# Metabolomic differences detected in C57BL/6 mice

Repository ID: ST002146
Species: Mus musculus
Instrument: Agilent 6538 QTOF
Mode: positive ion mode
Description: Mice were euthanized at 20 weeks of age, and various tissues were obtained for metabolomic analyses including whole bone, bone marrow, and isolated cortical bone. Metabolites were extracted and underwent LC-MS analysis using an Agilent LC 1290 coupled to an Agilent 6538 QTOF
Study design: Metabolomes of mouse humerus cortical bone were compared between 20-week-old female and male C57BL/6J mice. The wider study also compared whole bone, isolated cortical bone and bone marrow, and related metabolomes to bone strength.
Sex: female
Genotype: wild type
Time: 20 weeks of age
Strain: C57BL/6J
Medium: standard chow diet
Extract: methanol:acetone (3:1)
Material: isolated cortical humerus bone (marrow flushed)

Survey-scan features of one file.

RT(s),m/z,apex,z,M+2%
60,300.283,1.2e4,-,-
60,703.486,1.2e4,-,-
60,570.446,1.2e4,-,-
60,214.248,1.1e4,-,-
62,669.410,3.1e6,1,8
62,245.133,2.1e6,1,1
62,437.183,1.8e6,1,4
62,150.123,5.7e4,-,-
62,156.135,5.1e4,-,-
62,103.074,4.9e4,-,-
62,676.493,3.7e4,-,-
62,170.114,3.2e4,-,-
62,152.102,3.0e4,-,-
62,632.467,2.6e4,-,-
62,162.123,2.2e4,-,-
62,353.223,2.1e4,-,-
62,223.150,2.1e4,-,-
62,112.072,1.8e4,-,-
62,867.368,1.7e4,1,27
62,590.226,1.7e4,-,-
62,718.500,1.7e4,1,-
62,663.458,1.7e4,-,-
62,588.436,1.6e4,-,-
62,674.477,1.5e4,-,-
62,630.448,1.2e4,1,-
62,190.121,1.2e4,-,-
63,664.453,1.7e6,1,9
63,289.155,8.7e5,1,2
63,138.126,3.7e5,1,-
63,685.386,3.1e5,1,15
63,136.110,1.4e5,-,-
63,124.086,1.4e5,1,-
63,530.303,8.7e4,-,-
63,116.102,6.4e4,-,-
63,720.515,4.8e4,-,-
63,121.098,4.1e4,-,-
63,142.119,3.5e4,-,-
63,267.175,3.2e4,-,-
63,284.203,3.2e4,-,-
63,148.110,2.7e4,-,-
63,305.130,1.7e4,-,-
63,100.109,1.7e4,-,-
63,137.110,1.6e4,-,-
63,688.385,1.4e4,-,-
63,647.432,1.4e4,-,-
63,184.094,1.4e4,-,-
63,147.100,1.3e4,-,-
63,495.146,1.3e4,-,-
63,644.488,1.2e4,-,-
64,333.144,2.2e4,-,-
64,264.075,1.7e4,-,-
64,544.411,1.5e4,-,-
64,134.093,1.5e4,-,-
64,775.434,1.2e4,-,-
66,122.095,4.7e5,1,-
66,453.164,1.5e5,1,11
66,588.208,1.3e4,1,-
67,713.437,1.4e6,1,9
67,708.476,1.0e6,1,10
67,729.410,2.6e5,1,16
67,312.230,1.4e5,-,-
67,102.127,9.5e4,-,-
67,764.539,2.9e4,1,-
67,313.239,2.0e4,-,-
68,736.510,8.6e5,1,10
68,231.117,3.9e4,-,-
68,628.336,2.1e4,1,-
70,688.513,1.5e4,-,-
71,176.025,4.2e4,1,-
71,560.539,2.0e4,-,-
74,752.509,4.1e5,1,12
74,773.431,9.2e4,-,-
74,243.117,2.4e4,-,-
75,780.536,7.1e5,1,11
75,581.363,3.8e5,-,-
75,670.599,3.1e4,1,-
75,583.369,2.9e4,-,-
76,604.438,1.4e6,1,7
76,668.583,1.9e4,1,-
76,672.618,1.2e4,1,-
78,438.194,1.2e5,-,-
78,356.256,7.6e4,1,4
78,706.469,1.5e4,1,-
78,262.196,1.1e4,-,-
79,648.459,2.1e6,1,8
79,192.155,2.6e5,1,-
79,174.143,1.4e5,-,-
79,267.056,7.7e4,1,-
79,393.219,7.7e4,1,7
79,533.101,4.8e4,-,-
79,444.272,2.2e4,1,-
79,231.080,2.0e4,-,-
79,242.093,1.9e4,-,-
79,794.522,1.4e4,1,-
79,175.150,1.4e4,-,-
79,732.542,1.3e4,1,-
79,649.034,1.3e4,-,-
79,474.252,1.1e4,-,-
79,298.220,1.1e4,-,-
81,625.489,3.0e4,-,-
81,342.205,1.6e4,-,-
81,409.213,1.6e4,1,-
81,600.460,1.4e4,-,-
81,113.031,1.3e4,-,-
82,824.562,5.1e5,1,13
82,321.123,5.0e4,1,-
82,275.107,4.4e4,1,-
82,192.020,3.3e4,1,-
83,692.488,1.4e6,1,9
83,817.457,7.2e4,1,19
83,265.076,4.1e4,-,-
85,319.132,5.8e4,1,-
85,664.560,1.8e4,-,-
85,303.135,1.7e4,-,-
85,269.072,1.6e4,-,-
86,669.410,1.0e6,1,9
86,685.386,2.3e5,1,16
86,204.118,6.0e4,1,-
86,333.182,4.9e4,1,-
86,287.053,3.0e4,-,-
86,531.120,2.0e4,-,-
86,488.298,1.4e4,1,-
86,386.230,1.3e4,1,-
87,418.076,3.5e4,1,-
87,116.106,1.5e4,-,-
87,553.103,1.4e4,1,-
87,416.101,1.2e4,1,-
87,815.470,1.1e4,1,-
89,289.036,1.3e5,1,-
89,555.085,4.1e4,1,-
89,347.164,1.3e4,-,-
90,174.010,6.5e4,-,-
90,160.127,6.3e4,1,-
90,363.155,4.0e4,-,-
90,325.030,1.7e4,-,-
90,421.196,1.4e4,1,-
91,737.510,2.7e5,-,-
91,868.586,8.8e4,1,15
91,440.060,3.2e4,1,-
91,273.040,1.2e4,-,-
91,732.410,1.1e4,1,-
93,713.437,1.1e6,1,9
93,708.476,4.9e5,1,11
93,729.410,2.2e5,1,16
93,861.487,3.8e4,1,21
93,195.117,1.3e4,-,-
94,840.558,7.8e4,1,13
97,391.188,1.3e4,1,-
98,173.076,3.3e4,-,-
98,465.222,1.5e4,1,-
101,752.509,3.8e5,1,12
101,773.440,1.3e5,1,18
102,757.458,1.0e6,1,11
102,123.088,2.1e5,-,-
109,217.103,8.6e5,1,2
109,884.587,3.1e4,1,19
109,509.252,1.2e4,-,-
109,435.215,1.2e4,1,-
112,796.533,1.7e5,1,13
113,801.487,8.5e5,1,11
115,203.011,3.0e4,-,-
115,753.492,1.6e4,1,13
116,197.001,3.8e5,1,1
116,175.021,5.4e4,-,-
116,239.142,4.1e4,-,-
116,284.203,3.5e4,1,-
116,327.052,3.4e4,1,-
116,371.011,2.5e4,1,-
116,392.999,2.1e4,1,-
116,631.112,1.9e4,1,-
116,112.072,1.5e4,-,-
116,463.049,1.4e4,1,-
116,912.613,1.3e4,1,23
117,123.054,2.4e5,-,-
117,407.182,3.8e4,1,-
117,329.043,2.5e4,1,-
117,429.163,1.7e4,-,-
117,545.028,1.1e4,1,-
120,553.275,1.2e4,1,-
121,414.981,1.7e4,-,-
121,170.114,1.2e4,-,-
123,841.556,2.7e4,-,-
124,845.516,6.6e5,1,13
124,434.250,7.1e4,2,-
124,136.013,2.2e4,-,-
126,261.128,3.0e6,1,2
126,153.039,1.3e5,1,1
126,218.982,8.6e4,1,-
126,110.031,5.5e4,1,-
126,797.515,1.8e4,1,14
127,138.101,7.4e4,-,-
128,344.254,1.8e4,1,-
130,328.230,2.0e4,1,-
130,283.172,1.4e4,-,-
131,451.212,2.4e4,-,-
131,473.193,2.2e4,1,-
132,152.102,2.4e4,-,-
132,517.218,2.0e4,-,-
132,204.053,1.3e4,-,-
134,889.538,3.6e5,1,14
